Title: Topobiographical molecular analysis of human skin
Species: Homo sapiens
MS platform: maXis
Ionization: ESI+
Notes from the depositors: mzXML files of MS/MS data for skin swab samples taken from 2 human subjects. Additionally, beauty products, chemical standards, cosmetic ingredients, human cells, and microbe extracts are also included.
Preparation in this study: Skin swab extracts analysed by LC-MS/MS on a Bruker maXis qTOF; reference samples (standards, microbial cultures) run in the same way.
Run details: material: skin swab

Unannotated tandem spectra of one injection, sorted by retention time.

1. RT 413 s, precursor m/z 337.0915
[
300.2606 (100),
226.2177 (77),
335.2539 (75),
126.0919 (59),
199.0243 (59),
135.1176 (57),
225.2213 (55),
294.1312 (55),
179.1052 (52),
291.0493 (52),
105.0320 (50),
167.1057 (50),
206.9981 (50),
217.0369 (50)
]

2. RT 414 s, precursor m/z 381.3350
[
341.2090 (100),
133.1006 (96),
91.0502 (80),
241.1950 (80),
133.0835 (72),
275.2697 (72),
233.2250 (70),
157.0984 (67),
301.2869 (61),
130.0788 (57),
247.2364 (57),
195.1501 (56),
285.2508 (56),
339.2442 (56)
]

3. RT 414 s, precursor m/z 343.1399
[
163.0736 (100),
105.0319 (37),
164.0749 (15),
341.2664 (10),
282.1243 (8),
205.1855 (6),
200.1448 (6),
106.0368 (6),
280.1608 (6),
285.2183 (6),
267.0988 (5),
303.1945 (5),
93.0645 (5),
209.1172 (5)
]

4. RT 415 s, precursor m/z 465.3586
[
283.1725 (100),
133.0832 (57),
284.1761 (30),
177.1112 (21),
421.3454 (21),
183.2059 (16),
239.1441 (13),
134.0898 (13),
253.9876 (11),
323.1091 (11),
413.3087 (11),
378.3235 (9),
195.1239 (9),
275.1487 (9)
]

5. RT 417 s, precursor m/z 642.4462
[
255.2296 (100),
365.1323 (35),
256.2316 (34),
625.4526 (25),
337.0994 (18),
366.1313 (15),
325.1956 (13),
149.0595 (12),
338.1073 (12),
639.4229 (10),
168.1044 (9),
248.1347 (9),
446.3647 (9),
183.2154 (9)
]

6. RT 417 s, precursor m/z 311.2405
[
309.1221 (100),
309.1351 (67),
309.2083 (67),
161.0980 (61),
272.8977 (61),
135.0806 (51),
263.0820 (49),
163.0723 (45),
237.0036 (45),
293.2452 (45),
150.0278 (43),
281.1236 (43),
271.2744 (41),
284.1385 (41)
]

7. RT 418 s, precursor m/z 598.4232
[
255.2296 (100),
581.4229 (38),
256.2305 (19),
163.0733 (15),
133.0840 (13),
373.2210 (10),
513.3770 (9),
95.0855 (9),
120.9789 (9),
159.1157 (9),
233.0748 (9),
245.1373 (9),
332.1524 (9),
359.3070 (9)
]

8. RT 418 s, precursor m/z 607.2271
[
163.0735 (100),
105.0317 (48),
337.1024 (15),
164.0755 (13),
366.1396 (12),
427.1691 (9),
365.1386 (8),
589.4067 (8),
568.3682 (8),
221.1129 (8),
367.2136 (8),
359.1902 (7),
303.1811 (7),
203.1376 (7)
]

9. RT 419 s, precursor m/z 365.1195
[
251.0446 (100),
325.1967 (26),
152.0632 (17),
339.1632 (16),
303.1474 (11),
285.1316 (10),
258.3086 (10),
243.1017 (9),
183.2073 (9),
253.1517 (8),
327.2427 (8),
319.1419 (8),
106.0369 (7),
212.1036 (7)
]

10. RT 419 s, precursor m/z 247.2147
[
229.2142 (100),
103.0716 (17),
230.2194 (14),
139.1114 (10),
137.1263 (7),
200.9643 (6),
101.0600 (6),
95.0351 (5),
133.0984 (5),
122.1032 (5),
125.0892 (5),
118.0922 (5),
163.1433 (5),
191.1753 (5)
]

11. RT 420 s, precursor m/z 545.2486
[
337.0991 (100),
542.4926 (95),
142.9353 (67),
275.6931 (54),
379.2792 (53),
131.0831 (47),
131.0057 (46),
233.1961 (46),
480.4740 (46),
155.0732 (44),
407.1798 (44),
543.4930 (44),
109.1342 (42),
107.0835 (40)
]

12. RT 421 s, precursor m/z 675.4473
[
365.1335 (100),
337.1026 (51),
163.0730 (25),
149.0592 (9),
332.1456 (8),
338.1068 (8),
343.1508 (6),
344.1611 (6),
366.1319 (6),
321.1107 (6),
672.5138 (5),
231.2056 (5),
381.0234 (5),
150.0618 (5)
]

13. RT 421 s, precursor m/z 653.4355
[
337.1028 (100),
338.1053 (19),
365.1329 (19),
339.1117 (8),
163.0715 (7),
644.9397 (5),
323.1843 (5),
133.0865 (5),
333.1949 (5),
650.4484 (5),
366.1362 (4),
645.4449 (4),
355.2746 (4),
314.8537 (4)
]

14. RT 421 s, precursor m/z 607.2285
[
163.0736 (100),
105.0326 (37),
221.1129 (36),
164.0740 (16),
366.1396 (15),
365.1327 (14),
267.1585 (12),
369.1290 (11),
605.3719 (10),
330.3107 (9),
559.3200 (8),
228.9050 (7),
262.1155 (7),
566.3478 (6)
]

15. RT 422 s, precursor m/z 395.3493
[
377.3248 (100),
195.1211 (91),
133.0836 (31),
378.3266 (30),
145.0988 (28),
159.1153 (19),
133.0971 (19),
177.1102 (16),
147.1147 (16),
255.2108 (14),
161.1325 (14),
275.2692 (13),
283.2418 (12),
117.0688 (12)
]

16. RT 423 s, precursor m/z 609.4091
[
395.3646 (100),
163.0734 (48),
396.3688 (31),
221.1140 (29),
164.0773 (22),
600.9190 (19),
411.3678 (16),
531.3852 (15),
601.4230 (15),
311.2552 (14),
429.3674 (12),
105.0326 (12),
393.3526 (11),
471.3159 (10)
]

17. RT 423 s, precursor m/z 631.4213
[
629.2341 (100),
261.1067 (29),
409.1254 (23),
410.1313 (10),
507.1956 (8),
337.1003 (8),
262.1115 (8),
287.0915 (5),
355.2852 (5),
243.0912 (3),
628.5139 (3),
338.1090 (3),
163.0785 (3),
508.2040 (3)
]

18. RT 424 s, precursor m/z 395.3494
[
195.1216 (100),
377.3250 (81),
145.1007 (60),
133.1007 (55),
159.1164 (42),
147.1153 (33),
283.2372 (32),
105.0679 (27),
160.1187 (26),
129.0719 (25),
125.1305 (23),
157.0976 (23),
107.0827 (23),
275.2696 (22)
]

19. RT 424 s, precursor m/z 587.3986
[
578.9085 (100),
133.0881 (66),
579.4107 (56),
311.2511 (55),
509.3919 (41),
584.4521 (41),
190.0706 (40),
580.4114 (38),
177.1137 (36),
459.2550 (31),
221.1391 (30),
238.1558 (30),
256.2648 (30),
288.9543 (29)
]

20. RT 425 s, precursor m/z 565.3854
[
556.8947 (100),
557.3984 (47),
325.1961 (23),
559.3685 (19),
205.1146 (19),
133.0840 (17),
261.1093 (15),
559.8809 (15),
365.1330 (14),
563.3400 (13),
117.0865 (13),
296.7044 (13),
562.3011 (12),
308.2269 (11)
]

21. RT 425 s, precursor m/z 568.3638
[
565.9072 (100),
565.4067 (82),
557.3995 (61),
556.8937 (59),
566.4105 (54),
557.8952 (32),
177.1095 (24),
548.3733 (24),
133.0849 (22),
559.3786 (21),
149.0554 (20),
377.2110 (19),
289.1635 (18),
419.2271 (16)
]

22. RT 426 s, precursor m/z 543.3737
[
535.3860 (100),
534.8841 (97),
537.3564 (56),
535.8862 (34),
537.8651 (32),
177.1113 (19),
133.0861 (17),
527.3675 (12),
263.1435 (11),
285.2784 (10),
277.1790 (9),
436.7678 (9),
349.1854 (8),
372.7911 (8)
]

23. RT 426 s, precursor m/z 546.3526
[
543.8986 (100),
543.3930 (94),
337.1037 (32),
544.3982 (31),
535.3853 (29),
534.8784 (28),
537.3556 (17),
537.8616 (11),
298.1618 (10),
529.3928 (10),
535.8946 (10),
221.1334 (9),
133.0874 (8),
377.2151 (8)
]

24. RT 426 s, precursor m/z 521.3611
[
512.8698 (100),
513.3662 (68),
515.3467 (46),
133.0837 (40),
513.8703 (23),
414.7652 (19),
406.2473 (14),
514.3766 (14),
125.1309 (11),
177.1055 (11),
254.1364 (11),
515.8580 (10),
417.7468 (10),
144.0781 (10)
]

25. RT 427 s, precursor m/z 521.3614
[
512.8704 (100),
513.3705 (80),
513.8726 (36),
515.3486 (27),
133.0841 (24),
515.8496 (19),
406.2509 (12),
414.7626 (10),
514.3781 (10),
516.3497 (8),
504.3492 (8),
349.7711 (7),
217.1045 (6),
415.2600 (6)
]

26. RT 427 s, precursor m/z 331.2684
[
149.0583 (100),
105.0320 (38),
313.2720 (30),
239.2336 (15),
314.2718 (11),
150.0605 (8),
222.2286 (7),
208.9163 (6),
91.0560 (5),
109.0948 (5),
257.2443 (5),
316.0968 (5),
151.0677 (4),
295.0938 (4)
]

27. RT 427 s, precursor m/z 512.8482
[
133.0836 (100),
406.7523 (71),
233.0761 (68),
511.3407 (68),
414.7589 (63),
295.6849 (58),
504.3527 (55),
221.1484 (50),
337.0971 (42),
254.1336 (38),
371.2304 (38),
349.7726 (37),
493.3812 (37),
492.3925 (36)
]

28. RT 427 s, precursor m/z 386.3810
[
368.3852 (100),
369.3887 (20),
350.3800 (20),
324.3598 (12),
219.0157 (10),
284.0147 (10),
181.1439 (9),
233.0719 (9),
268.9024 (9),
285.1114 (9),
338.4031 (9),
97.0929 (8),
109.0990 (8),
307.1997 (8)
]

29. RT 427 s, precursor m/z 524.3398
[
521.3828 (100),
521.8840 (85),
512.8708 (83),
513.3705 (69),
522.3852 (49),
513.8726 (46),
515.3459 (44),
491.3704 (29),
521.2112 (24),
515.8564 (23),
516.3485 (22),
133.0819 (20),
329.3096 (18),
522.2205 (18)
]

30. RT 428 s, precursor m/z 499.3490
[
490.8573 (100),
491.3588 (44),
493.3320 (25),
491.8551 (14),
493.8356 (10),
133.0849 (9),
392.7459 (6),
492.3582 (6),
177.1088 (5),
494.3369 (4),
261.1037 (4),
285.2751 (4),
221.1370 (4),
243.1237 (4)
]

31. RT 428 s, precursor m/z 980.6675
[
963.7008 (100),
133.0863 (90),
741.4553 (61),
119.0882 (57),
964.6776 (53),
91.0541 (51),
318.1821 (51),
327.2932 (51),
682.0046 (49),
257.1310 (47),
246.1376 (45),
721.5065 (45),
113.0400 (43),
211.1059 (43)
]

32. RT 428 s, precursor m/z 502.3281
[
499.8719 (100),
490.8554 (86),
499.3702 (80),
493.3348 (64),
491.3581 (59),
500.3732 (54),
491.8595 (37),
493.8357 (35),
395.7198 (19),
482.3463 (19),
133.0842 (15),
221.1332 (14),
395.2251 (13),
307.2546 (13)
]

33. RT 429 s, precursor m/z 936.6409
[
133.0838 (100),
839.5708 (68),
919.6573 (68),
920.6492 (65),
262.0448 (49),
117.0639 (40),
147.0813 (40),
109.1010 (38),
284.2726 (38),
607.0419 (38),
699.9613 (38),
397.2281 (37),
497.3679 (37),
91.0541 (35)
]

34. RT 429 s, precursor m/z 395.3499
[
145.0988 (100),
159.1154 (64),
289.2878 (45),
133.0996 (39),
105.0681 (35),
147.1148 (30),
213.1617 (25),
157.0989 (24),
131.0850 (22),
161.1313 (22),
117.0676 (21),
247.2399 (21),
275.2700 (20),
199.1467 (18)
]

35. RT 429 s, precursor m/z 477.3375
[
468.8441 (100),
469.3450 (83),
471.3216 (71),
133.0816 (26),
471.8227 (25),
469.8460 (21),
460.3260 (14),
472.3346 (12),
221.1382 (10),
373.2155 (9),
371.2339 (9),
371.7342 (9),
470.3433 (8),
329.3080 (8)
]

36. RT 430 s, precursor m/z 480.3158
[
469.3431 (100),
468.8443 (67),
477.3559 (47),
471.3223 (45),
478.3545 (35),
471.8226 (28),
362.2193 (26),
477.8510 (25),
472.3212 (20),
469.8487 (18),
221.1325 (15),
373.7152 (15),
177.1099 (15),
285.2722 (13)
]

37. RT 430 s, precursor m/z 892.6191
[
875.6221 (100),
133.0827 (44),
285.2739 (39),
309.1903 (35),
876.6376 (28),
329.2979 (22),
777.5367 (22),
201.0376 (20),
719.4836 (19),
169.0998 (19),
301.1407 (19),
481.4158 (18),
97.0595 (17),
282.1479 (17)
]

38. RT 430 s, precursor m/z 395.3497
[
159.1155 (100),
133.0994 (88),
145.0992 (82),
147.1158 (68),
105.0681 (60),
117.0684 (51),
241.1916 (47),
131.0836 (42),
173.1307 (38),
187.1458 (36),
143.0837 (32),
165.1633 (32),
289.2865 (31),
119.0842 (31)
]

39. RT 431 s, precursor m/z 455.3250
[
446.8292 (100),
449.3071 (58),
447.3311 (54),
447.8311 (38),
449.8113 (19),
348.7175 (17),
141.1127 (16),
133.0828 (14),
448.3352 (13),
351.1946 (12),
243.1474 (11),
438.8174 (11),
438.3136 (11),
439.3522 (11)
]

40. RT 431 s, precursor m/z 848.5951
[
831.6022 (100),
832.6064 (99),
329.3041 (58),
309.1899 (55),
285.2790 (39),
197.2249 (38),
427.1959 (38),
175.0995 (33),
221.1361 (33),
263.0852 (32),
635.4078 (32),
205.1458 (31),
441.2562 (31),
833.6247 (31)
]

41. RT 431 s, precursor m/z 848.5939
[
831.6027 (100),
832.6097 (23),
133.0843 (22),
241.2487 (14),
134.0866 (12),
353.2085 (11),
833.6185 (11),
285.2758 (9),
221.1360 (9),
286.2798 (9),
329.3040 (8),
161.1141 (7),
310.1896 (7),
787.5789 (7)
]

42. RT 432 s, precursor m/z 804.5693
[
787.5797 (100),
788.5822 (38),
177.1085 (26),
329.3076 (20),
285.2770 (19),
309.1918 (16),
479.3377 (14),
365.1340 (13),
471.2261 (13),
313.2365 (12),
789.5993 (12),
121.1001 (12),
591.3599 (12),
163.1119 (11)
]

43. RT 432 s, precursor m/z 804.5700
[
787.5766 (100),
788.5815 (37),
285.2747 (27),
177.1102 (21),
221.1378 (19),
133.0847 (18),
329.3009 (15),
265.1607 (14),
293.1805 (14),
309.1872 (14),
591.3531 (13),
475.3137 (13),
311.1857 (11),
547.4011 (11)
]

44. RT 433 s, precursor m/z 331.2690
[
313.2713 (100),
149.0586 (59),
239.2341 (38),
314.2747 (32),
105.0332 (18),
257.2463 (13),
95.0847 (12),
109.1003 (9),
240.2396 (7),
97.0987 (7),
150.0616 (7),
137.1313 (6),
151.1447 (6),
123.1152 (6)
]

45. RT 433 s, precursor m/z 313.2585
[
149.0576 (100),
105.0337 (38),
311.2547 (14),
177.0870 (14),
311.1628 (13),
257.2450 (12),
109.0989 (12),
123.1115 (11),
135.0436 (10),
149.1330 (10),
150.0588 (9),
105.0707 (8),
95.0812 (8),
217.1160 (8)
]

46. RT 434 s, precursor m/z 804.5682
[
787.5800 (100),
311.1859 (73),
312.1964 (43),
547.3939 (41),
276.2777 (27),
235.0670 (26),
365.1295 (26),
406.2174 (26),
299.1957 (25),
329.3001 (25),
344.9625 (25),
473.3241 (25),
213.0369 (24),
221.1331 (24)
]

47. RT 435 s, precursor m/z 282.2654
[
247.2407 (100),
265.2496 (72),
261.2414 (35),
114.0879 (31),
97.0993 (31),
163.1430 (29),
121.0989 (29),
109.1014 (24),
191.1764 (24),
141.1214 (24),
123.1152 (22),
135.1138 (22),
266.2504 (21),
111.1141 (20)
]

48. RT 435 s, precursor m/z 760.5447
[
743.5524 (100),
744.5539 (59),
289.2068 (40),
365.1424 (30),
221.1317 (29),
725.5224 (27),
127.1433 (25),
145.0365 (25),
449.3035 (25),
505.3673 (25),
623.3638 (25),
184.0775 (24),
189.1645 (24),
248.2411 (24)
]

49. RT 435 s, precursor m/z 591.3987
[
411.3602 (100),
412.3635 (26),
429.3711 (15),
413.3644 (5),
159.1156 (4),
161.1308 (4),
107.0482 (4),
430.3761 (3),
131.0823 (3),
185.1310 (3),
365.1321 (3),
289.2958 (2),
93.0704 (2),
119.0860 (2)
]

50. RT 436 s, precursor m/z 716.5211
[
699.5244 (100),
133.0839 (27),
700.5270 (27),
177.1088 (19),
221.1377 (15),
503.3051 (11),
285.2766 (11),
365.1314 (11),
161.1131 (10),
265.1609 (9),
713.4664 (9),
329.3032 (8),
115.0527 (7),
178.1167 (7)
]

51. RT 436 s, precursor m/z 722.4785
[
719.5522 (100),
718.5546 (82),
719.4769 (73),
701.5240 (69),
337.1053 (67),
381.1056 (65),
146.0919 (59),
361.2201 (57),
153.1266 (55),
121.1013 (51),
125.0973 (51),
187.1464 (51),
324.9306 (49),
332.2392 (49)
]

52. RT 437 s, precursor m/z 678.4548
[
365.1331 (100),
337.1015 (64),
366.1357 (24),
338.1067 (14),
675.5226 (6),
674.5306 (5),
344.1568 (4),
161.0928 (4),
261.2181 (3),
580.3749 (3),
155.1085 (3),
205.1315 (3),
471.3356 (3),
150.0667 (3)
]

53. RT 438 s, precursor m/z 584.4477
[
567.4445 (100),
568.4459 (39),
285.2766 (13),
177.1110 (12),
371.2243 (12),
133.0849 (11),
329.3014 (8),
221.1374 (7),
265.1639 (6),
569.4502 (6),
283.1767 (5),
178.1115 (4),
117.0897 (4),
286.2818 (4)
]

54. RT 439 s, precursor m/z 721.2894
[
163.0742 (100),
177.0896 (83),
365.1331 (59),
105.0322 (57),
343.1496 (46),
232.0740 (38),
378.1989 (34),
250.0849 (31),
717.3568 (22),
178.0933 (21),
123.0431 (18),
377.1956 (14),
204.0802 (14),
379.1934 (14)
]

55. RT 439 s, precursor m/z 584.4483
[
567.4440 (100),
568.4487 (33),
133.0848 (20),
371.2271 (17),
285.2760 (14),
329.3034 (13),
221.1360 (13),
177.1099 (12),
569.4510 (7),
309.1862 (5),
241.2509 (4),
265.1614 (4),
523.4203 (3),
372.2320 (3)
]

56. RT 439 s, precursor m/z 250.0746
[
232.0742 (100),
203.0715 (23),
204.0781 (21),
176.0600 (18),
233.0777 (15),
202.0638 (6),
178.0749 (6),
105.0320 (5),
201.0569 (5),
177.0627 (5),
205.0809 (4),
151.0529 (4),
157.0272 (3),
169.0650 (3)
]

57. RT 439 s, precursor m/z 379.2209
[
250.0844 (100),
232.0735 (28),
204.0788 (18),
203.0718 (15),
251.0872 (13),
177.0671 (6),
233.0777 (6),
176.0611 (4),
105.0318 (4),
205.0799 (3),
178.0732 (3)
]

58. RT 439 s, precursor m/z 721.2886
[
250.0844 (100),
232.0734 (73),
365.1333 (52),
105.0316 (38),
163.0733 (31),
177.0893 (27),
204.0776 (22),
343.1526 (21),
251.0884 (18),
123.0416 (11),
233.0776 (11),
164.0778 (9),
178.0957 (9),
718.3815 (7)
]

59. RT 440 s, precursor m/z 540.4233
[
523.4177 (100),
524.4212 (33),
327.2000 (17),
133.0841 (13),
285.2767 (12),
177.1102 (11),
329.3022 (7),
525.4229 (6),
221.1351 (6),
283.1715 (3),
286.2796 (3),
309.1895 (2),
328.2014 (2),
117.0883 (2)
]

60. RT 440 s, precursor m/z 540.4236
[
523.4191 (100),
524.4223 (29),
133.0848 (13),
177.1105 (13),
327.1991 (12),
285.2776 (9),
221.1376 (6),
329.3030 (6),
525.4241 (4),
328.2025 (4),
265.1644 (3),
479.3905 (3),
239.1482 (2),
241.2502 (2)
]

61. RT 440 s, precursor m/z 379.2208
[
250.0848 (100),
232.0738 (25),
251.0876 (19),
204.0792 (16),
203.0713 (6),
105.0311 (5),
233.0766 (5),
177.0677 (3),
183.0972 (3),
178.0773 (3),
176.0579 (3),
205.0799 (2),
202.0614 (2),
337.1652 (2)
]

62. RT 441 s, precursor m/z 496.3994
[
479.3931 (100),
480.3951 (18),
283.1738 (17),
133.0841 (14),
285.2760 (10),
177.1101 (9),
329.3014 (4),
481.3977 (3),
221.1366 (3),
197.2249 (2)
]

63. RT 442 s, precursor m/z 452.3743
[
435.3667 (100),
239.1473 (31),
436.3710 (27),
133.0842 (17),
177.1109 (10),
285.2757 (9),
329.3056 (5),
240.1518 (4),
437.3703 (4),
391.3402 (3),
413.3732 (3),
221.1363 (3),
286.2797 (3),
127.1457 (2)
]

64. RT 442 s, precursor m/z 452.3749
[
435.3666 (100),
239.1471 (28),
436.3689 (26),
133.0847 (20),
177.1105 (10),
285.2773 (7),
240.1508 (5),
437.3713 (4),
221.1358 (3),
329.3032 (3),
151.0952 (2),
197.2224 (2),
241.2514 (2)
]

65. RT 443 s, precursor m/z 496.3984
[
479.3930 (100),
283.1714 (33),
133.0837 (27),
177.1108 (22),
480.3943 (18),
286.2807 (17),
285.2773 (12),
197.2290 (10),
337.1062 (8),
189.1630 (8),
329.2995 (7),
481.3548 (7),
481.3999 (6),
437.3372 (6)
]

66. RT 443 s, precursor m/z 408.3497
[
391.3394 (100),
195.1208 (40),
392.3415 (28),
133.0846 (13),
177.1099 (8),
285.2751 (5),
393.3444 (5),
286.2804 (4),
196.1235 (3),
241.2507 (2)
]

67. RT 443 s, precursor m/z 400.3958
[
382.4019 (100),
383.4040 (51),
364.3905 (23),
106.0717 (20),
235.1310 (18),
159.1181 (17),
382.4556 (17),
385.3379 (16),
123.1158 (15),
124.0175 (14),
148.9849 (14),
365.2858 (14),
151.0963 (13),
163.0753 (13)
]

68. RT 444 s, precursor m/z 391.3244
[
195.1200 (100),
197.2204 (44),
133.0848 (34),
177.1099 (30),
134.0910 (18),
285.2803 (17),
127.1462 (13),
155.1754 (12),
242.2540 (12),
389.4013 (12),
251.0409 (11),
151.0957 (11),
141.1620 (10),
252.0544 (10)
]

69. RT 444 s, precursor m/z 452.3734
[
435.3651 (100),
133.0827 (40),
239.1457 (36),
436.3708 (29),
413.1798 (19),
437.3448 (17),
286.2806 (14),
417.3362 (14),
127.1478 (12),
391.3470 (12),
241.2493 (12),
425.1954 (11),
201.1870 (10),
235.2043 (10)
]

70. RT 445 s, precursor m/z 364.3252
[
151.0942 (100),
347.3150 (58),
133.0838 (36),
348.3131 (18),
113.1330 (11),
152.0967 (10),
125.1271 (9),
285.2738 (8),
240.9962 (7),
163.0799 (7),
165.0893 (6),
157.0983 (5),
325.2039 (5),
153.1562 (5)
]

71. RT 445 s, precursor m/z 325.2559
[
311.2901 (100),
117.0897 (53),
283.0838 (51),
285.2735 (49),
269.1403 (47),
240.1328 (45),
203.1716 (43),
129.9815 (41),
231.1756 (41),
263.2723 (41),
267.2747 (41),
284.3027 (41),
111.1103 (39),
247.2336 (39)
]

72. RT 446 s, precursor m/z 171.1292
[
101.0570 (100),
129.0876 (69),
169.0983 (69),
153.0675 (56),
153.0405 (49)
]

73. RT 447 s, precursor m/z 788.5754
[
231.1928 (100),
173.1507 (95),
365.1317 (92),
117.0896 (68),
175.1335 (43),
97.0613 (35),
389.2517 (33),
289.2309 (32),
337.1000 (32),
309.1571 (30),
458.2495 (30),
163.1482 (29),
393.3182 (29),
785.4633 (29)
]

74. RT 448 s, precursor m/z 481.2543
[
141.1103 (100),
466.3838 (100),
479.2372 (97),
187.0757 (88),
99.0479 (85),
399.1202 (85),
119.0838 (82),
135.1106 (76),
417.2670 (76),
419.2024 (76),
112.0907 (73),
127.0716 (73),
107.0506 (70),
126.0628 (70)
]

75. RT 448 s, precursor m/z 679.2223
[
365.1348 (100),
337.1020 (50),
366.1384 (22),
338.1050 (9),
367.1372 (7),
677.4344 (5),
245.1932 (3),
241.1535 (3),
283.2618 (3),
398.0406 (3),
147.0812 (3),
365.7610 (3),
98.0669 (3),
295.0388 (3)
]

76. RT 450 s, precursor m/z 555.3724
[
309.2774 (100),
546.8839 (72),
547.3858 (38),
310.2815 (28),
547.8825 (20),
553.2711 (18),
550.3591 (17),
549.3577 (14),
521.3763 (12),
137.1356 (10),
275.1519 (10),
548.8769 (10),
552.8292 (10),
166.0894 (9)
]

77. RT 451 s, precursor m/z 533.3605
[
309.2760 (100),
452.3928 (90),
457.3483 (80),
524.8699 (50),
525.3718 (45),
435.3651 (40),
453.3952 (33),
310.2830 (32),
527.3458 (20),
527.8500 (17),
177.1116 (16),
531.3232 (16),
531.3610 (15),
133.0842 (15)
]

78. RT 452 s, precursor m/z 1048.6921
[
309.2764 (100),
559.2816 (39),
310.2792 (31),
337.1076 (17),
560.2924 (15),
457.3370 (13),
96.0904 (11),
97.1026 (11),
206.1123 (10),
245.0625 (10),
266.1349 (10),
546.3136 (10),
1031.6998 (10),
105.0646 (9)
]

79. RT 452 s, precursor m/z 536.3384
[
457.3469 (100),
309.2744 (25),
458.3527 (23),
533.3831 (16),
310.2823 (15),
533.8789 (14),
534.3897 (13),
524.8655 (9),
525.3741 (9),
337.1093 (9),
261.1047 (7),
527.3481 (7),
133.0831 (7),
251.2321 (6)
]

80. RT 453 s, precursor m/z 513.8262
[
309.2776 (100),
435.3620 (36),
511.3644 (35),
310.2808 (28),
502.8581 (25),
505.8367 (24),
511.8706 (24),
481.3448 (17),
505.3398 (16),
177.0919 (13),
353.2355 (12),
503.3528 (11),
183.0784 (11),
493.4063 (10)
]

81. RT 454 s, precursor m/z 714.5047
[
283.2605 (100),
284.2664 (20),
697.5089 (15),
699.4414 (13),
154.0952 (13),
333.1790 (12),
179.1108 (11),
266.1645 (11),
371.2076 (11),
105.0355 (11),
409.2773 (11),
675.4596 (11),
343.3219 (11),
133.0829 (10)
]

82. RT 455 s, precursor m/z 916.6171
[
309.2771 (100),
310.2782 (17),
900.6289 (9),
603.3121 (7),
899.6381 (7),
133.0861 (6),
441.3570 (6),
337.1046 (4),
97.1007 (4),
789.9907 (4),
545.9610 (4),
677.9749 (4),
365.1382 (4),
468.3367 (3)
]

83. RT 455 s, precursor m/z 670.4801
[
283.2615 (100),
284.2643 (36),
653.4880 (33),
365.1320 (18),
654.4829 (16),
109.1021 (12),
149.0613 (12),
325.1992 (12),
199.1268 (9),
115.1104 (8),
482.4768 (8),
239.1480 (8),
521.3997 (8),
95.0824 (7)
]

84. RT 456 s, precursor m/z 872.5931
[
309.2769 (100),
310.2794 (28),
855.6023 (13),
133.0817 (7),
109.1001 (6),
856.6256 (5),
856.5936 (5),
869.6093 (4),
269.7179 (4),
123.1101 (4),
365.1226 (3),
95.0860 (3),
557.1056 (3),
799.5734 (3)
]

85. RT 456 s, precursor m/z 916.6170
[
309.2770 (100),
310.2793 (26),
900.6289 (19),
899.6196 (17),
105.0687 (13),
677.9716 (9),
236.1596 (9),
601.3824 (9),
914.5790 (9),
858.6084 (9),
245.0843 (8),
427.2435 (8),
325.1959 (8),
191.1824 (8)
]

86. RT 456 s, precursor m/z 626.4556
[
283.2607 (100),
545.4023 (49),
609.4566 (29),
284.2647 (23),
546.4009 (15),
265.1603 (9),
610.4513 (7),
611.4624 (7),
547.4124 (6),
249.1409 (6),
285.2656 (6),
466.2519 (6),
135.1159 (6),
574.3225 (6)
]

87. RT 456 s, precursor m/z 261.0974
[
145.0317 (100),
163.1510 (96),
243.8875 (93),
207.1359 (82),
235.0762 (82),
259.2009 (82),
95.0836 (71),
220.9085 (71),
225.0858 (68)
]

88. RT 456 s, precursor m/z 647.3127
[
337.1048 (100),
527.3975 (66),
366.1416 (44),
149.0562 (27),
456.3636 (27),
567.3691 (25),
645.4642 (25),
528.3949 (23),
338.1116 (21),
321.2285 (19),
171.1391 (18),
317.7034 (18),
105.0137 (18),
150.0619 (18)
]

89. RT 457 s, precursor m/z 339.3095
[
337.1026 (100),
105.0322 (10),
303.3016 (9),
321.3130 (9),
163.1456 (6),
191.1796 (6),
205.1940 (5),
163.0702 (5),
139.1111 (5),
337.1990 (5),
252.2367 (5),
181.1646 (5),
239.2324 (4),
261.2616 (4)
]

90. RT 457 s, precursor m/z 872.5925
[
309.2778 (100),
310.2809 (25),
855.6028 (13),
365.1440 (10),
856.6024 (9),
119.0838 (8),
163.0697 (8),
177.1098 (8),
608.7130 (7),
289.1422 (6),
125.0915 (6),
155.1432 (6),
391.2394 (6),
811.5793 (6)
]

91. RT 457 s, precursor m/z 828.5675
[
309.2770 (100),
310.2802 (33),
812.5832 (13),
811.5725 (11),
121.0985 (6),
133.0846 (5),
311.2849 (5),
89.0580 (4),
265.1725 (4),
514.3772 (4),
511.3425 (3),
119.0802 (3),
93.0665 (3),
161.0525 (3)
]
